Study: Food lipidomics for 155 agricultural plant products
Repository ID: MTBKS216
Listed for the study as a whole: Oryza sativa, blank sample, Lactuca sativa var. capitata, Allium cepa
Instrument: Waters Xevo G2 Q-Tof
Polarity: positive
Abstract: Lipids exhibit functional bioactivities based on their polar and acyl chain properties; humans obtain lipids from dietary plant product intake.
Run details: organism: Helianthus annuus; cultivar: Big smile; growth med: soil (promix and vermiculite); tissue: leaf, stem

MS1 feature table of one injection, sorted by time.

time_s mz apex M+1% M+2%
201 770.499 3.7e2 - -
202 537.415 1.4e3 - -
202 851.579 1.3e3 - -
202 392.775 1.1e3 - -
202 181.120 9.5e2 - -
202 587.434 8.7e2 - -
202 798.547 8.4e2 - -
202 599.429 8.3e2 - -
202 824.596 4.9e2 - -
202 322.769 4.3e2 - -
202 795.543 4.0e2 - -
204 758.556 5.6e2 - -
207 267.212 8.8e2 - -
207 337.262 8.2e2 - -
207 477.363 6.7e2 - -
208 413.797 1.1e3 58 -
210 854.622 9.8e2 - -
214 810.541 1.2e3 - -
216 783.547 7.7e2 - -
216 853.399 5.8e2 - -
219 851.405 9.7e2 - -
219 391.281 8.2e2 - -
219 601.435 5.9e2 - -
221 784.555 1.1e3 - -
221 587.493 5.8e2 - -
223 424.789 8.6e2 - -
229 878.578 1.3e3 - -
229 712.487 1.3e3 - -
229 759.515 7.3e2 - -
229 820.577 5.3e2 - -
232 712.504 1.2e3 - -
234 431.377 1.6e3 - -
234 851.605 7.5e2 - -
234 848.584 6.1e2 - -
236 756.773 1.6e3 - -
236 790.562 1.5e3 - -
236 1530.073 8.7e2 - -
238 1555.052 7.4e2 - -
240 688.504 1.4e3 - -
240 782.302 1.2e3 - -
240 756.709 1.1e3 - -
240 184.075 1.1e3 - -
240 757.423 8.0e2 - -
240 1521.098 6.3e2 - -
242 1563.107 1.2e3 - -
242 792.535 6.9e2 - -
244 826.580 1.2e3 - -
247 1446.060 1.2e3 - -
247 903.556 1.1e3 - -
247 690.505 9.4e2 - -
247 730.509 9.0e2 - -
249 758.261 1.6e3 - -
249 1530.142 5.5e2 - -
251 753.553 1.6e3 - -
251 728.532 1.1e3 - -
251 759.302 6.8e2 - -
253 715.518 8.5e2 - -
253 1499.111 6.9e2 - -
255 1458.045 1.3e3 - -
257 1545.163 1.1e3 - -
257 690.522 1.1e3 - -
257 712.468 4.4e2 - -
259 690.494 1.6e3 - -
259 785.471 1.0e3 - -
259 1536.127 1.0e3 - -
259 910.647 5.4e2 - -
261 815.603 1.6e3 - -
261 882.642 1.5e3 - -
261 188.960 9.6e2 - -
261 712.497 9.1e2 - -
263 734.571 1.6e3 - -
263 826.610 5.3e2 - -
266 560.402 6.7e2 - -
268 606.508 1.3e3 - -
268 801.626 6.9e2 - -
269 147.933 7.1e2 - -
272 531.473 6.9e2 - -
272 814.549 3.7e2 - -
274 897.653 9.8e2 60 -
274 804.572 4.4e2 - -
274 761.470 4.3e2 - -
274 167.037 4.2e2 - -
276 447.376 5.5e2 - -
276 458.343 4.6e2 - -
277 825.630 1.6e3 - -
277 989.698 9.6e2 - -
277 988.693 9.3e2 - -
277 938.724 7.6e2 - -
277 598.477 6.6e2 - -
279 507.441 1.1e3 - -
279 809.582 1.1e3 - -
279 717.531 6.2e2 - -
279 190.959 6.0e2 - -
279 996.651 4.0e2 - -
280 808.568 1.4e3 - -
280 595.514 1.1e3 - -
280 786.430 8.4e2 - -
281 690.506 1.3e3 - -
281 203.179 9.3e2 - -
281 149.931 8.2e2 - -
